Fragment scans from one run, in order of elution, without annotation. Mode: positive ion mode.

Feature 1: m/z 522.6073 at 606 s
95.0765 40
155.0693 27
190.9025 100
191.9002 57
208.9146 47
240.9205 44
268.2517 28
282.2828 75
327.2081 34
383.2610 44
398.1749 31
477.4058 26
503.3082 39
507.4142 48

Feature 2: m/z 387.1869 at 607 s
137.0974 9
145.0913 8
245.0850 7
338.3293 7
341.1742 7
341.2083 7
342.1959 6
348.0674 6
351.2561 8
359.2052 6
371.2293 10
385.2122 7
385.2538 100
385.2954 33

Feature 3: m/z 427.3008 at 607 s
84.0421 3
90.9761 14
107.0693 5
171.1438 7
185.1251 6
271.1292 4
273.1049 4
303.9842 5
365.1534 4
368.9581 4
382.3349 4
408.2186 4
425.2039 4
427.3018 100

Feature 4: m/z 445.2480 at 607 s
107.9693 34
109.1031 18
167.0559 20
251.8814 18
256.9379 15
258.1076 17
357.1953 15
370.2269 15
378.0462 19
399.2307 58
403.8485 21
405.2636 19
443.2486 21
443.3373 100

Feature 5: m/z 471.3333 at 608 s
145.0994 3
190.9045 4
200.1996 4
206.1143 4
208.9159 5
268.0046 3
313.2047 6
453.3058 3
468.4307 6
468.5597 4
469.2097 5
469.2722 4
469.4032 5
471.3303 100

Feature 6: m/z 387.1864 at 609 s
127.0354 13
163.0328 12
181.1051 16
235.2406 11
249.1249 18
283.1505 11
310.8122 12
341.2008 33
342.1950 9
346.9408 11
346.9753 11
348.9787 14
385.2159 40
385.2577 100

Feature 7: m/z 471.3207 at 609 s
147.1100 44
159.1190 72
199.0928 50
230.2504 60
279.1110 54
304.9466 48
327.1067 48
345.2288 56
355.9241 50
400.9907 64
468.3104 62
468.4830 84
469.2157 90
469.3860 100

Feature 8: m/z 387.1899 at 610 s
89.0598 7
157.1191 8
164.1539 6
218.9172 9
219.0942 9
222.1386 6
237.9725 6
244.7439 9
321.2431 7
324.3238 8
341.1931 32
372.2090 7
385.1772 15
385.2544 100

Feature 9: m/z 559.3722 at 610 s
87.0435 17
162.9940 4
168.0360 5
175.0943 4
279.1842 5
280.8789 8
515.3326 8
516.3146 4
556.3630 17
556.4991 4
557.2660 6
557.3959 13
557.5042 6
559.3772 100

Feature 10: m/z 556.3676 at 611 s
158.9655 25
185.0564 24
186.9874 24
203.1332 33
269.1786 21
310.0222 20
319.2128 24
343.7733 26
345.9098 22
493.2582 19
553.3489 62
553.8408 31
554.3639 68
554.4274 100

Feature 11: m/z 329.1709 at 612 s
120.9804 58
151.0933 55
174.9820 42
230.9011 45
233.0729 42
249.9980 44
253.2112 38
261.0963 55
281.8820 49
283.1500 93
283.2205 71
293.2188 56
327.1828 51
327.2161 100

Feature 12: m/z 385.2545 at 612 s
80.9461 5
114.0917 13
138.0539 7
146.0886 7
204.1350 5
251.1237 5
257.1680 9
283.1528 7
321.3168 5
329.2182 5
339.3486 5
381.2499 8
383.2766 100
385.2582 41

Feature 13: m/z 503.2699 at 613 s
80.9500 38
82.9448 30
190.0467 38
235.0463 30
341.1985 34
361.7962 33
406.1682 35
436.9906 42
457.2776 100
458.2724 33
459.2940 34
500.7995 42
501.3209 70
501.3632 78

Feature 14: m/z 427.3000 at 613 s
90.9756 23
111.0834 6
190.8960 5
258.8864 10
291.2446 6
331.2137 4
340.2025 5
367.1898 6
382.2949 5
387.1530 7
425.1949 10
425.2609 8
425.3376 8
427.3029 100

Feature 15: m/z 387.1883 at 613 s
149.0263 16
213.1102 12
263.1047 8
283.1531 9
295.1924 10
303.2074 10
321.2552 17
327.1990 10
339.3436 17
341.1909 57
385.1766 36
385.2582 100
385.2952 45

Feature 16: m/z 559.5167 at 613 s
137.0553 10
147.0017 8
220.0288 8
222.9719 11
264.1833 8
284.3036 10
495.1179 9
515.3257 23
527.0938 10
531.9040 8
556.3596 9
557.3886 12
557.4484 11
559.5187 100

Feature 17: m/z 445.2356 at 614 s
107.9487 4
107.9663 6
149.1071 3
213.0716 4
217.9243 3
218.1348 5
234.9755 2
307.2473 3
398.9635 3
399.2417 8
443.2744 6
443.3404 18
443.4690 3
445.2414 100

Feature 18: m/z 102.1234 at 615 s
101.0715 14
102.0755 6
102.0913 11
102.1275 100

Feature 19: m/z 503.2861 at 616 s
176.0284 4
259.0502 4
317.0935 5
327.0558 4
341.1408 6
357.1755 5
388.1066 4
400.2508 5
457.2780 15
458.2724 6
487.2967 4
500.3632 4
501.3481 10
503.2823 100

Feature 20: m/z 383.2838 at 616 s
80.9491 50
105.0702 62
135.1160 83
147.0970 56
201.0465 48
203.1488 83
226.2201 50
233.1573 48
316.7767 63
336.2754 62
339.3508 46
381.1924 100
381.2303 42
381.2581 46

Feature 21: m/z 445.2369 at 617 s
107.9669 7
141.0255 3
245.0349 3
306.9546 3
310.1823 2
342.8135 2
343.2068 3
359.0369 4
399.2388 15
443.1736 4
443.2451 6
443.2923 13
443.3293 22
445.2406 100

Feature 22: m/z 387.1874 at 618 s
80.9457 10
144.0721 15
216.9247 9
225.0993 9
228.1344 13
238.1457 8
284.1527 11
341.1897 16
368.3956 8
371.2125 9
384.7112 7
385.2206 17
385.2585 100
385.2955 66

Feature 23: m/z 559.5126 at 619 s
87.0490 8
89.0655 8
145.0803 6
293.2112 6
302.9623 6
334.1796 6
457.2801 12
459.1694 7
467.2868 7
493.2189 7
556.3682 14
557.3561 12
557.4099 7
559.5156 100

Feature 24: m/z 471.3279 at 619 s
80.9471 5
123.1139 5
423.3760 6
425.2805 4
427.9975 5
428.9916 9
447.0000 4
467.1662 6
468.5497 8
469.0865 5
469.1958 6
469.2758 6
469.3953 5
471.3318 100

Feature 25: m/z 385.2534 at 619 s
147.0763 9
176.0992 14
209.1776 9
216.1026 9
235.1343 10
298.8040 11
317.9279 10
322.3962 7
338.3137 9
341.1881 33
383.2018 10
383.2362 13
383.2821 99
385.2563 100

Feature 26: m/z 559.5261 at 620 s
87.0419 9
99.0804 8
195.0017 8
204.0600 7
232.0273 7
299.0631 5
304.8364 5
443.1315 7
515.3185 14
518.9932 6
548.5302 6
556.4221 7
557.3599 12
559.5193 100

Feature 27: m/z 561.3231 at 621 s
154.0982 5
225.1107 4
226.9540 4
227.0522 4
282.2782 9
310.3103 5
433.1704 4
515.3181 10
516.3259 7
558.4533 5
559.3073 4
559.3811 91
559.5215 52
561.3251 100

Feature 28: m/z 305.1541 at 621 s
121.1015 38
136.0892 51
177.0152 60
226.1957 51
228.1278 40
258.0959 76
303.1348 100
303.2079 44

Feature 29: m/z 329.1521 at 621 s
90.9774 9
106.0867 5
119.9555 3
158.9701 11
190.9060 4
259.8896 4
263.8903 4
283.1489 4
293.1765 4
305.0595 5
310.3155 6
327.1765 4
327.2184 5
329.1558 100

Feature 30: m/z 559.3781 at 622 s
87.0432 22
142.1624 4
175.1383 4
203.0185 4
225.1121 4
227.7477 4
307.1211 5
413.8069 4
497.9503 3
515.3101 10
555.8906 4
556.3705 6
557.3644 6
559.3794 100

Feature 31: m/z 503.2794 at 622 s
100.0744 4
151.9895 3
216.9256 4
261.0864 3
334.9103 4
345.1547 3
447.3014 4
457.2675 10
458.2785 9
459.2803 3
500.2589 4
501.3413 8
501.3873 5
503.2810 100

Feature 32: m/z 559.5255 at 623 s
90.9779 28
133.0896 32
255.1625 34
260.9501 34
337.9836 34
394.2240 30
399.2294 37
411.2589 37
423.2874 31
515.3210 100
556.3690 65
556.8849 30
557.4498 31
557.5253 31

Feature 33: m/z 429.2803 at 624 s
80.9462 4
133.0846 6
189.0108 6
189.0920 7
191.1437 4
252.1296 5
259.0918 5
280.9086 5
305.1490 6
336.3236 4
425.2997 7
427.2340 6
427.3018 100
429.2860 35

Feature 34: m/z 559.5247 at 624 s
87.0432 7
203.1242 3
217.1378 3
326.9503 2
513.9381 3
515.3137 8
516.3354 4
517.3503 3
535.0011 2
536.3663 2
556.3702 7
556.4093 3
557.3752 9
559.5186 100

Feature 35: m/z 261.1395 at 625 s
91.1225 77
124.0847 100
225.0895 77
226.1507 93
228.8948 73
231.8928 93
251.9162 80

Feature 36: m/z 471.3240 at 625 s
81.0704 6
134.9993 4
284.2658 5
304.9834 8
318.9704 6
369.9799 7
384.2921 5
392.2229 6
455.1628 5
457.0235 11
468.4083 8
468.5345 7
469.3019 8
471.3297 100

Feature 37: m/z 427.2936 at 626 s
131.0868 50
153.0126 68
190.8995 53
190.9746 63
193.0794 61
206.1274 97
251.1204 50
292.9390 71
357.9659 63
381.2788 100
386.9891 68
408.3446 58
425.2189 76
425.2785 50

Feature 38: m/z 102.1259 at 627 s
74.9526 3
85.0604 3
102.1267 100

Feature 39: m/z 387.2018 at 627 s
90.9743 5
125.0192 3
206.9726 3
233.1922 3
275.1578 2
280.2628 3
283.1519 3
341.1935 12
343.9902 4
370.9980 3
384.2848 4
384.6961 3
385.2610 35
387.1991 100

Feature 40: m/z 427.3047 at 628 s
90.9809 8
133.9906 4
140.9512 5
159.0174 5
171.1411 4
190.9021 5
191.0036 7
240.1525 6
253.1474 5
258.8924 5
261.0791 6
329.9910 6
425.2442 4
427.3023 100

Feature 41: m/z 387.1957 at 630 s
87.0469 5
104.9911 3
109.1008 3
131.0525 3
209.1044 3
243.1250 4
283.1528 5
339.3098 3
341.1859 6
344.3457 3
357.9995 3
384.2633 4
385.2559 24
387.2005 100

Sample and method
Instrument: maXis
Study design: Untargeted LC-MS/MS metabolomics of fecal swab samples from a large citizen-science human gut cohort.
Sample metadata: run type: blank
Title: AmericanGut3K dataset
Tags: Fecal
MassIVE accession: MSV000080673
